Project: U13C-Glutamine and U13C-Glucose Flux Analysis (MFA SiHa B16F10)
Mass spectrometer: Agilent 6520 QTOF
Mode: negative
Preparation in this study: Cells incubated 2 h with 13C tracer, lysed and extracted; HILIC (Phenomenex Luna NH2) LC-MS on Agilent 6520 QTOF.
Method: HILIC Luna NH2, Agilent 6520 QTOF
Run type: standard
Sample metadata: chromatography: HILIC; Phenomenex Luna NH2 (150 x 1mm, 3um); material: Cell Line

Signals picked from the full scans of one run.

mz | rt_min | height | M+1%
539.317 | 0.82 | 1.0e3 | -
430.201 | 0.82 | 9.5e2 | -
211.068 | 0.84 | 1.1e3 | -
329.236 | 0.84 | 9.6e2 | -
473.297 | 0.85 | 1.4e3 | -
470.263 | 0.85 | 1.0e3 | -
429.205 | 0.87 | 1.8e3 | -
565.324 | 0.89 | 1.4e3 | -
683.173 | 0.89 | 1.3e3 | -
455.258 | 0.89 | 9.8e2 | -
461.272 | 0.89 | 9.7e2 | -
482.958 | 0.89 | 9.7e2 | -
652.192 | 0.89 | 9.5e2 | -
499.297 | 0.90 | 1.3e3 | -
547.228 | 0.90 | 1.2e3 | -
435.280 | 0.90 | 9.5e2 | -
467.303 | 0.92 | 2.3e3 | -
414.828 | 0.92 | 1.6e3 | -
247.044 | 0.92 | 1.3e3 | -
683.180 | 0.92 | 1.2e3 | -
433.298 | 0.92 | 1.0e3 | -
430.297 | 0.92 | 1.0e3 | -
461.280 | 0.92 | 1.0e3 | -
488.287 | 0.92 | 1.0e3 | -
1016.003 | 0.94 | 1.4e3 | -
523.324 | 0.94 | 1.4e3 | -
408.993 | 0.94 | 1.1e3 | -
524.222 | 0.95 | 1.5e3 | -
408.282 | 0.97 | 1.2e3 | -
378.274 | 0.97 | 1.1e3 | -
450.312 | 0.97 | 1.0e3 | -
521.308 | 0.97 | 9.6e2 | -
540.341 | 0.99 | 1.3e3 | -
385.207 | 0.99 | 1.1e3 | -
572.243 | 0.99 | 1.0e3 | -
481.300 | 1.00 | 1.7e3 | -
496.318 | 1.00 | 1.3e3 | -
329.233 | 1.00 | 1.2e3 | -
605.205 | 1.00 | 1.0e3 | -
325.178 | 1.02 | 1.5e3 | -
581.365 | 1.02 | 1.2e3 | -
465.289 | 1.02 | 1.2e3 | -
423.271 | 1.02 | 1.1e3 | -
294.104 | 1.02 | 1.0e3 | -
547.220 | 1.02 | 1.0e3 | -
234.080 | 1.02 | 9.5e2 | -
449.292 | 1.04 | 1.6e3 | -
428.254 | 1.04 | 1.4e3 | -
433.294 | 1.04 | 1.2e3 | -
539.307 | 1.04 | 1.1e3 | -
541.322 | 1.04 | 9.9e2 | -
470.256 | 1.05 | 1.0e3 | -
624.204 | 1.05 | 9.8e2 | -
649.217 | 1.07 | 1.5e3 | 62
256.087 | 1.07 | 1.2e3 | -
295.893 | 1.07 | 1.1e3 | -
447.270 | 1.07 | 9.9e2 | -
301.098 | 1.07 | 9.8e2 | -
551.318 | 1.07 | 9.5e2 | -
485.260 | 1.09 | 1.9e3 | 40
496.326 | 1.09 | 1.6e3 | -
473.284 | 1.09 | 1.3e3 | -
365.112 | 1.09 | 1.2e3 | -
583.334 | 1.10 | 1.1e3 | -
709.186 | 1.10 | 9.5e2 | -
313.237 | 1.10 | 9.5e2 | -
499.299 | 1.12 | 1.4e3 | -
631.215 | 1.12 | 1.1e3 | -
385.211 | 1.12 | 9.7e2 | -
482.290 | 1.12 | 9.5e2 | -
571.244 | 1.14 | 2.5e3 | -
342.170 | 1.14 | 1.3e3 | -
435.275 | 1.14 | 1.1e3 | -
447.277 | 1.14 | 1.1e3 | -
565.316 | 1.14 | 1.1e3 | -
311.170 | 1.14 | 9.5e2 | -
275.880 | 1.15 | 1.2e3 | -
211.066 | 1.15 | 1.2e3 | -
541.327 | 1.15 | 1.0e3 | -
511.291 | 1.17 | 1.9e3 | -
855.981 | 1.17 | 1.4e3 | -
339.123 | 1.17 | 1.2e3 | -
329.231 | 1.17 | 1.1e3 | -
307.180 | 1.17 | 1.0e3 | -
498.313 | 1.19 | 2.1e3 | -
276.880 | 1.19 | 1.0e3 | -
567.304 | 1.19 | 9.4e2 | -
256.958 | 1.20 | 2.0e3 | -
454.269 | 1.20 | 1.7e3 | -
289.060 | 1.20 | 1.4e3 | -
493.314 | 1.22 | 1.3e3 | -
411.223 | 1.22 | 1.0e3 | -
606.184 | 1.22 | 9.8e2 | -
373.055 | 1.22 | 9.7e2 | -
432.837 | 1.24 | 1.3e3 | -
827.991 | 1.25 | 9.6e2 | -
473.291 | 1.27 | 1.3e3 | -
299.130 | 1.27 | 1.0e3 | -
356.998 | 1.27 | 9.6e2 | -
335.063 | 1.29 | 1.7e3 | -
130.967 | 1.29 | 1.2e3 | -
425.287 | 1.29 | 1.1e3 | -
301.097 | 1.29 | 1.0e3 | -
309.996 | 1.29 | 1.0e3 | -
312.002 | 1.29 | 1.0e3 | -
325.020 | 1.29 | 9.5e2 | -
546.230 | 1.30 | 1.8e3 | -
293.179 | 1.32 | 2.0e3 | -
414.829 | 1.32 | 1.4e3 | -
220.066 | 1.32 | 1.1e3 | -
451.165 | 1.32 | 1.0e3 | -
351.221 | 1.35 | 1.8e3 | -
511.284 | 1.35 | 1.7e3 | 55
524.224 | 1.35 | 1.4e3 | -
331.250 | 1.35 | 1.1e3 | -
425.265 | 1.35 | 1.1e3 | -
258.077 | 1.35 | 1.1e3 | -
588.261 | 1.35 | 1.0e3 | -
365.110 | 1.35 | 9.7e2 | -
474.849 | 1.35 | 9.6e2 | -
998.018 | 1.37 | 1.2e3 | -
211.071 | 1.37 | 1.0e3 | -
465.292 | 1.37 | 9.8e2 | -
983.998 | 1.37 | 9.6e2 | -
342.172 | 1.39 | 1.3e3 | -
275.883 | 1.39 | 1.1e3 | -
585.339 | 1.40 | 1.5e3 | -
1002.926 | 1.40 | 1.2e3 | -
547.224 | 1.40 | 1.0e3 | -
511.291 | 1.42 | 1.7e3 | -
368.185 | 1.42 | 1.2e3 | -
523.324 | 1.42 | 1.0e3 | -
267.194 | 1.42 | 9.7e2 | -
572.246 | 1.44 | 1.1e3 | -
289.060 | 1.45 | 1.3e3 | -
969.009 | 1.45 | 9.9e2 | -
581.366 | 1.47 | 1.2e3 | -
540.345 | 1.47 | 1.2e3 | -
411.231 | 1.47 | 9.6e2 | -
267.145 | 1.49 | 1.4e3 | -
1015.997 | 1.49 | 1.3e3 | -
583.328 | 1.49 | 1.1e3 | -
512.300 | 1.49 | 9.8e2 | -
571.241 | 1.50 | 2.3e3 | -
331.852 | 1.50 | 1.1e3 | -
554.216 | 1.50 | 1.0e3 | -
373.051 | 1.50 | 9.8e2 | -
449.289 | 1.52 | 1.2e3 | -
428.251 | 1.52 | 1.0e3 | -
599.234 | 1.52 | 9.9e2 | -
227.203 | 1.52 | 9.4e2 | -
806.986 | 1.54 | 1.9e3 | -
284.269 | 1.54 | 1.7e3 | -
458.237 | 1.54 | 1.7e3 | -
291.102 | 1.54 | 1.3e3 | -
345.085 | 1.54 | 1.2e3 | -
844.954 | 1.54 | 9.9e2 | -
177.043 | 1.54 | 9.6e2 | -
525.298 | 1.55 | 1.2e3 | -
311.220 | 1.55 | 1.2e3 | -
311.167 | 1.55 | 1.1e3 | -
351.220 | 1.57 | 1.8e3 | -
481.304 | 1.57 | 1.4e3 | -
428.256 | 1.59 | 1.2e3 | -
430.295 | 1.59 | 1.0e3 | -
557.226 | 1.59 | 1.0e3 | -
394.904 | 1.60 | 1.1e3 | -
325.024 | 1.62 | 1.0e3 | -
295.157 | 1.64 | 1.4e3 | -
325.019 | 1.64 | 1.3e3 | -
894.948 | 1.64 | 1.2e3 | -
329.232 | 1.64 | 1.1e3 | -
378.275 | 1.64 | 1.1e3 | -
389.978 | 1.64 | 1.0e3 | -
514.326 | 1.65 | 1.1e3 | -
293.180 | 1.67 | 2.4e3 | -
220.063 | 1.69 | 1.1e3 | -
329.235 | 1.69 | 1.1e3 | -
256.959 | 1.72 | 2.4e3 | -
267.148 | 1.74 | 1.5e3 | -
509.329 | 1.74 | 1.4e3 | -
247.039 | 1.75 | 1.7e3 | -
314.984 | 1.75 | 1.4e3 | -
496.319 | 1.75 | 1.1e3 | -
485.266 | 1.77 | 1.3e3 | -
313.236 | 1.77 | 9.6e2 | -
309.994 | 1.79 | 1.2e3 | -
130.967 | 1.79 | 1.1e3 | -
524.231 | 1.79 | 1.1e3 | -
247.043 | 1.80 | 1.8e3 | -
325.021 | 1.80 | 1.4e3 | -
330.017 | 1.80 | 1.2e3 | -
271.887 | 1.82 | 2.2e3 | -
145.942 | 1.82 | 1.8e3 | -
101.953 | 1.82 | 1.4e3 | -
227.895 | 1.82 | 1.0e3 | -
289.066 | 1.82 | 9.8e2 | -
232.064 | 1.82 | 9.7e2 | -
351.095 | 1.84 | 2.4e3 | -
365.111 | 1.84 | 2.3e3 | -
